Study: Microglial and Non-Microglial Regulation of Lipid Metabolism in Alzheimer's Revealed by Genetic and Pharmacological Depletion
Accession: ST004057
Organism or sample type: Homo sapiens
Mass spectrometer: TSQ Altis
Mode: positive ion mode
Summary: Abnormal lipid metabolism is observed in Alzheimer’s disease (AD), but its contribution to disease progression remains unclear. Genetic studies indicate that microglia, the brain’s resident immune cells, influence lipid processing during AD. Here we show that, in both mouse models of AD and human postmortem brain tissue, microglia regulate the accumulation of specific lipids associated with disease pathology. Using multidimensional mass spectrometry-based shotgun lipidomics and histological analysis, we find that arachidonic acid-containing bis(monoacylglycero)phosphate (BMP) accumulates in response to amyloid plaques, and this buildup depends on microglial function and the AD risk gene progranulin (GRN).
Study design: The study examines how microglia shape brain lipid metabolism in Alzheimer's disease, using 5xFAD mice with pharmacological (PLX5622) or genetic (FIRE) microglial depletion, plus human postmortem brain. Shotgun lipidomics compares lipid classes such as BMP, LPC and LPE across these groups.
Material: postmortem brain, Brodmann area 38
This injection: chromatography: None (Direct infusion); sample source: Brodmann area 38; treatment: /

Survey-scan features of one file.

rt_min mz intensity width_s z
0.43 285.1 1.7e6 3 -
0.43 421.3 3.7e5 2 -
0.43 581.3 3.2e5 2 -
0.43 422.2 3.1e5 2 -
0.43 522.3 2.8e5 3 1
0.43 538.4 2.7e5 3 -
0.43 527.2 2.6e5 3 -
0.43 539.3 2.3e5 3 -
0.43 493.2 2.0e5 3 -
0.43 329.1 1.9e5 5 -
0.43 380.2 1.8e5 5 -
0.43 541.0 1.7e5 3 -
0.43 308.1 1.6e5 3 -
0.43 464.2 1.5e5 3 -
0.43 393.1 1.3e5 3 1
0.44 245.1 6.7e6 3 1
0.44 339.1 2.2e6 3 1
0.44 366.1 2.0e6 3 1
0.44 262.1 2.0e6 4 -
0.44 217.1 1.9e6 3 1
0.44 338.2 1.2e6 3 -
0.44 281.1 1.1e6 3 -
0.44 295.1 9.0e5 3 -
0.44 244.1 5.3e5 3 -
0.44 455.2 4.0e5 2 -
0.44 294.1 3.5e5 3 -
0.44 580.5 2.7e5 3 -
0.44 456.3 2.2e5 2 -
0.44 483.4 2.1e5 3 -
0.45 289.1 2.3e6 3 1
0.45 253.1 1.0e6 3 1
0.45 314.2 7.5e5 3 -
0.45 315.1 4.3e5 3 -
0.45 343.1 3.5e5 3 -
0.45 318.1 3.1e5 4 -
0.45 319.1 3.0e5 3 -
0.45 360.1 2.1e5 3 -
0.45 317.1 2.1e5 3 -
0.45 369.2 1.7e5 3 -
0.45 436.1 1.5e5 5 -
0.47 565.4 3.0e5 4 -
0.47 206.0 2.0e5 3 -
0.47 545.2 1.9e5 3 1
0.47 328.2 1.4e5 3 -
0.48 249.1 2.4e6 3 1
0.48 383.1 8.1e5 3 1
0.48 537.4 3.7e5 3 -
0.48 581.5 3.3e5 5 1
0.48 248.2 3.0e5 3 -
0.48 538.3 2.6e5 3 -
0.48 410.2 2.3e5 3 -
0.48 411.2 2.1e5 3 1
0.48 407.2 1.4e5 4 -
0.49 309.1 1.0e6 3 1
0.49 211.0 9.1e5 3 1
0.49 379.3 6.4e5 3 -
0.49 311.1 6.3e5 3 -
0.49 512.2 4.0e5 3 1
0.49 234.1 2.8e5 3 -
0.49 325.1 2.1e5 6 1
0.49 511.4 1.6e5 6 -
0.51 289.1 7.2e5 3 -
0.51 265.1 5.8e5 3 -
0.51 321.1 4.8e5 3 -
0.51 561.5 2.9e5 4 -
0.51 363.2 2.9e5 3 -
0.51 580.5 2.6e5 3 -
0.51 259.1 2.3e5 3 -
0.51 562.2 2.1e5 6 -
0.51 516.4 1.7e5 6 -
0.51 386.3 1.6e5 6 -
0.51 387.1 1.4e5 6 1
0.51 288.1 1.4e5 6 -
0.52 305.1 2.8e6 3 1
0.52 304.3 6.0e5 3 -
0.52 299.1 4.3e5 3 -
0.52 323.2 4.2e5 3 1
0.52 439.2 4.1e5 7 1
0.52 225.0 2.5e5 4 1
0.52 329.2 1.7e5 3 -
0.53 366.2 8.4e5 8 1
0.53 356.7 1.4e5 6 -
0.56 204.0 2.3e6 3 -
0.56 379.2 7.8e5 2 1
0.56 206.0 2.8e5 3 -
0.56 507.3 1.5e5 5 -
0.57 381.1 2.3e5 3 1
0.57 413.2 2.1e5 4 1
0.59 337.0 2.7e6 3 1
0.59 349.1 2.7e6 4 1
0.59 327.1 1.1e6 3 1
0.59 335.1 5.4e5 3 1
0.59 552.2 3.8e5 3 -
0.59 551.5 3.3e5 6 -
0.59 325.1 3.0e5 3 -
0.59 333.1 2.4e5 3 1
0.59 348.1 2.4e5 4 -
0.59 578.3 2.3e5 6 1
0.59 357.2 2.0e5 3 -
0.59 353.1 2.0e5 3 1
